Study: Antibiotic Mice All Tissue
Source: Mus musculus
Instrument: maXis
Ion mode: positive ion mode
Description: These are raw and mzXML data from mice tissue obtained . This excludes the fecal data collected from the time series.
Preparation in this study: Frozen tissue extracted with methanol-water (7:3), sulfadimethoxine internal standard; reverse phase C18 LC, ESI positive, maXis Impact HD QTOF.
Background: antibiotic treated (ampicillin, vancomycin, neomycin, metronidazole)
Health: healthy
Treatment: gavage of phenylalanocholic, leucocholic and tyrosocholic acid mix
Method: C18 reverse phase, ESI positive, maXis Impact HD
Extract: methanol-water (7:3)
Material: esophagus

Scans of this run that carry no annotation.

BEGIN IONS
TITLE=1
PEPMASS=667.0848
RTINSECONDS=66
622.033 100
623.032 22
621.958 15
112.050 14
624.039 8
540.002 7
416.998 6
393.962 6
460.971 6
558.033 6
479.664 5
END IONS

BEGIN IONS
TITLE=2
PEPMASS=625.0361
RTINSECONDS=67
622.028 100
623.032 27
540.007 15
477.989 6
END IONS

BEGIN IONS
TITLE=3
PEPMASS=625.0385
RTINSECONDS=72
622.029 100
623.032 24
540.007 14
477.989 5
END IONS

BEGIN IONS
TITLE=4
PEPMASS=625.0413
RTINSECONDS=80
622.030 100
623.032 25
540.005 16
477.990 6
558.019 5
455.984 4
END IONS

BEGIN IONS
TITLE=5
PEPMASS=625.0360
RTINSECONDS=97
622.030 100
623.033 25
540.006 16
477.988 6
END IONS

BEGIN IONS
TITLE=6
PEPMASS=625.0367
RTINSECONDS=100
622.030 100
623.034 29
540.008 15
477.988 6
393.973 5
558.021 4
END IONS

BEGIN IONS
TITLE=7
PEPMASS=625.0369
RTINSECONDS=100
622.028 100
623.033 25
540.006 12
477.989 6
END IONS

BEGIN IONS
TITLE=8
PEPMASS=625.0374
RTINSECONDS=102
622.028 100
623.033 26
540.006 17
477.991 7
558.017 6
393.970 4
END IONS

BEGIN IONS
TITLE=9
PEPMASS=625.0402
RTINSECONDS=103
622.030 100
623.033 26
540.008 15
477.989 4
558.017 4
END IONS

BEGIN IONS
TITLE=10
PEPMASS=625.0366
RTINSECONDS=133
622.029 100
623.032 24
540.007 13
477.992 6
558.019 4
END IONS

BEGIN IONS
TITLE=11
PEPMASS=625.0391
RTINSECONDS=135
622.030 100
623.031 27
540.006 13
477.989 5
558.016 5
END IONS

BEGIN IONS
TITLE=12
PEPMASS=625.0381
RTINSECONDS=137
622.029 100
623.032 28
540.007 15
558.018 5
477.990 5
475.995 4
END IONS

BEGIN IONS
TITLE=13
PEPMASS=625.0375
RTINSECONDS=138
622.031 100
623.033 28
540.007 16
477.995 6
558.017 5
END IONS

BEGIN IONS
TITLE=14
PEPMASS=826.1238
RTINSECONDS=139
622.033 100
188.070 78
205.097 24
189.073 13
623.036 12
206.095 8
END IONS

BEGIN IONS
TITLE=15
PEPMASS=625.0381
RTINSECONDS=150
622.027 100
623.030 26
540.006 14
477.989 6
558.011 5
END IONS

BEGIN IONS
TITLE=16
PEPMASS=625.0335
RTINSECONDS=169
622.029 100
623.033 25
540.006 13
477.989 6
END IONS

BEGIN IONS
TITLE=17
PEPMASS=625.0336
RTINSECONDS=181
622.030 100
623.033 27
540.006 15
477.988 6
558.014 5
475.989 4
END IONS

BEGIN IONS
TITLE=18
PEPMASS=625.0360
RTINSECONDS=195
622.028 100
623.033 27
540.006 15
477.987 7
558.021 5
END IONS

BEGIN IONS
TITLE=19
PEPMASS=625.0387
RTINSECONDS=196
622.031 100
623.034 26
540.006 15
477.992 7
558.019 4
END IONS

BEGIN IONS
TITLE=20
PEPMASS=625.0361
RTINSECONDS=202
622.030 100
623.032 27
540.008 13
477.992 7
558.011 5
393.971 5
541.011 4
END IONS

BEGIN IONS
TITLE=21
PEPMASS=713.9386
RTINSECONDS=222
129.101 100
84.082 29
313.183 20
213.088 20
226.115 20
102.056 16
244.127 15
240.138 12
200.105 12
217.082 11
195.110 11
258.143 10
187.072 10
183.146 10
212.103 10
227.122 9
245.121 9
130.047 8
106.048 8
215.139 8
201.087 8
344.124 8
173.092 7
341.175 7
247.068 7
184.105 7
585.249 7
175.093 6
END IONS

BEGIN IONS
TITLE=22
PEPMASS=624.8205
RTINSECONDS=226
622.028 100
623.032 19
540.006 15
477.990 5
558.019 5
END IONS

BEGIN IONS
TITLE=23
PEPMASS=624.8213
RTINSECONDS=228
622.029 100
623.033 18
540.006 13
477.992 6
393.971 5
558.015 4
END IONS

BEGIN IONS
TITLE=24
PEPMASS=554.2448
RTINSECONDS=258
554.244 100
536.239 45
537.242 21
126.020 20
518.224 15
462.264 9
500.216 7
519.219 6
337.239 6
288.120 5
481.281 5
319.238 5
185.113 5
209.130 5
156.076 4
428.124 4
95.054 4
133.029 4
111.072 4
105.068 4
355.260 3
155.081 3
489.114 3
END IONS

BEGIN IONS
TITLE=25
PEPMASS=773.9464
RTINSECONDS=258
480.276 100
481.280 28
498.288 23
462.267 20
482.279 11
516.298 9
499.292 6
463.267 6
END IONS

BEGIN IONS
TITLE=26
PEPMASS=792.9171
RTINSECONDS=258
480.275 100
481.282 30
462.264 24
482.278 17
498.288 12
463.262 11
538.277 10
126.020 10
337.253 8
499.282 6
464.270 6
355.255 5
356.275 4
516.309 4
END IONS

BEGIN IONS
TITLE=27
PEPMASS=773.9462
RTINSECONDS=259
480.277 100
481.280 29
498.288 24
462.267 22
482.278 9
516.298 8
499.291 7
463.271 7
126.022 5
END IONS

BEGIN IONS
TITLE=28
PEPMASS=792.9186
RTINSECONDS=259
480.276 100
481.281 24
462.267 22
482.281 14
463.266 7
498.295 7
516.310 7
538.275 6
499.289 6
337.255 5
480.210 4
END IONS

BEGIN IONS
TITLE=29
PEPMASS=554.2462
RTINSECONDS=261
554.248 100
536.235 56
518.220 22
537.239 19
126.021 17
538.237 10
462.266 8
337.249 6
520.230 5
500.215 5
355.256 5
228.137 5
189.128 4
520.288 4
519.241 4
528.240 4
358.080 4
225.161 4
190.132 4
149.131 3
141.103 3
290.145 3
236.966 3
221.104 3
518.101 3
188.069 3
552.260 3
END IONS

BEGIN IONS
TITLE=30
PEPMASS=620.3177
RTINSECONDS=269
540.007 100
477.988 38
558.016 26
475.993 17
455.991 17
393.972 17
415.973 15
331.953 12
541.006 9
413.976 8
351.966 6
329.959 5
457.988 5
333.949 4
289.943 4
END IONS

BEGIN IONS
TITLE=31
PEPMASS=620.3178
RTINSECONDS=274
540.007 100
477.989 48
558.015 35
475.998 23
455.988 20
393.973 18
413.975 17
415.975 16
541.014 10
331.957 8
351.963 8
289.947 7
287.952 6
457.981 6
290.928 6
395.964 6
373.964 5
353.958 5
478.987 5
416.967 5
391.967 4
333.951 4
END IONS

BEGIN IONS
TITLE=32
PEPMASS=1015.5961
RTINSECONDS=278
462.267 100
498.286 59
480.276 56
463.271 33
516.297 32
481.278 23
499.286 22
464.276 15
517.301 12
337.253 10
482.278 9
483.288 9
480.235 8
500.292 8
481.324 5
463.222 4
516.211 4
319.237 4
END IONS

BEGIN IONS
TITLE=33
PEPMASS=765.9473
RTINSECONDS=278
462.266 100
480.274 49
498.290 47
516.299 44
463.264 25
481.277 19
499.291 19
464.281 16
482.286 12
517.301 12
516.263 11
500.295 11
462.205 8
337.247 8
367.187 6
338.253 6
310.172 6
499.241 5
215.178 4
483.285 4
518.303 4
465.259 4
337.191 4
366.166 4
END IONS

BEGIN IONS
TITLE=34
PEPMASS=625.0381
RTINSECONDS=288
622.030 100
623.034 25
540.006 14
477.991 7
558.016 5
END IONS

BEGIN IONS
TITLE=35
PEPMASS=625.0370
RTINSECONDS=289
622.030 100
623.034 23
540.005 15
477.990 6
558.016 4
END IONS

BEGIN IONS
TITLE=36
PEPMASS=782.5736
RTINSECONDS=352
184.072 100
183.156 14
120.084 10
184.041 10
136.075 9
201.123 8
209.109 8
301.087 8
437.239 8
186.141 8
224.121 7
427.303 7
217.141 7
84.083 7
103.051 7
159.087 7
84.042 6
707.361 6
203.089 6
214.089 6
340.278 6
362.156 6
458.233 6
534.976 5
230.107 5
258.201 5
END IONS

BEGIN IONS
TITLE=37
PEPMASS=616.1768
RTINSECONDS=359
616.178 100
557.166 42
558.160 8
555.167 7
614.180 6
559.174 6
388.053 3
479.168 3
437.173 2
422.991 2
END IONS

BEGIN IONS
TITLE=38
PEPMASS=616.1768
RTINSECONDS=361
616.174 100
557.164 48
558.165 23
614.180 6
559.172 4
543.139 2
544.170 2
END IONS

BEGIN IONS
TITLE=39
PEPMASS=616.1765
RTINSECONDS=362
616.176 100
557.164 53
558.169 16
614.168 6
559.166 6
555.169 5
557.089 3
498.148 2
END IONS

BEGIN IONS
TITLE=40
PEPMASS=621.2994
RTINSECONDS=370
540.007 100
477.986 35
393.969 24
475.993 22
558.020 22
455.988 22
415.972 11
351.960 11
541.011 11
413.972 10
331.950 9
559.015 7
353.953 7
289.942 6
478.995 6
539.940 6
287.946 5
393.929 4
291.935 4
457.985 4
END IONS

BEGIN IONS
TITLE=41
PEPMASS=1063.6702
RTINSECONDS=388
520.341 100
544.339 88
542.324 37
104.106 32
1063.671 28
545.341 24
521.347 22
184.074 21
543.341 12
483.245 11
1061.661 9
520.247 7
544.241 7
623.451 7
502.315 6
522.344 6
545.287 5
566.323 5
567.323 5
547.348 5
521.299 4
546.350 4
213.120 4
256.125 4
END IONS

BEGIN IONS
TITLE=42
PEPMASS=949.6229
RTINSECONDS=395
184.074 100
496.338 91
497.339 22
498.241 9
167.084 7
245.136 7
313.275 7
184.044 7
187.107 7
101.937 6
518.322 6
498.359 6
84.044 6
185.069 6
133.084 5
313.180 5
246.084 5
104.107 5
END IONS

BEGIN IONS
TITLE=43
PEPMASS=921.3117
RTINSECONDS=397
282.279 100
300.289 20
283.281 15
END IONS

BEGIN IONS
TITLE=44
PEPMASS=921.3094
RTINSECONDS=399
282.279 100
300.288 16
283.279 15
264.272 6
252.277 5
129.106 5
111.113 4
END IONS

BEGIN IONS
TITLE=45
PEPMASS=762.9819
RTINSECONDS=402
184.073 100
104.106 43
518.325 39
185.079 16
760.586 14
519.338 9
105.110 6
759.572 6
459.236 6
357.111 5
86.094 5
497.343 4
204.158 4
741.981 4
84.074 4
261.101 4
339.228 4
END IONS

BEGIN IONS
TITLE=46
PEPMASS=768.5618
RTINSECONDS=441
184.073 100
185.077 19
104.109 14
103.034 8
221.094 7
627.516 7
162.098 7
672.202 7
259.133 7
593.689 6
553.187 6
203.183 6
260.253 6
578.515 6
673.134 5
136.069 5
337.280 5
END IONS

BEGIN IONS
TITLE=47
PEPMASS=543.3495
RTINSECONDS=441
487.280 100
104.106 50
341.304 9
488.258 8
524.359 7
146.976 5
226.886 4
184.054 4
86.097 4
END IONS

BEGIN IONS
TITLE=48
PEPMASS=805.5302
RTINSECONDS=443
184.072 100
546.353 48
104.107 32
547.347 9
524.383 9
628.549 5
94.985 5
146.981 4
END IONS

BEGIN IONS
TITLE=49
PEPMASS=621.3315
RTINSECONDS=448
540.005 100
477.989 40
558.019 36
455.989 26
475.995 24
393.971 23
415.971 16
541.007 15
331.950 14
351.959 12
457.985 9
478.994 8
413.975 8
333.948 8
261.124 8
523.353 8
289.948 7
395.970 7
269.937 7
248.978 6
353.953 5
539.924 5
290.928 5
291.934 5
477.919 5
341.304 4
414.989 4
END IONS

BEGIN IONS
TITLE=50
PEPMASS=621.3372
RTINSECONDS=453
540.007 100
477.986 46
558.015 38
393.967 18
413.975 18
475.995 17
455.989 11
351.961 10
415.969 10
457.984 10
331.952 9
541.010 9
353.953 9
478.981 6
602.020 6
125.989 6
476.993 6
477.944 6
354.932 5
411.968 5
184.071 5
261.129 5
539.874 4
290.925 4
333.954 4
395.976 4
END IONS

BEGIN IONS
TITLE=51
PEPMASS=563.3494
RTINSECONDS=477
563.346 100
184.074 11
301.120 11
433.297 10
526.333 7
303.122 6
224.091 5
END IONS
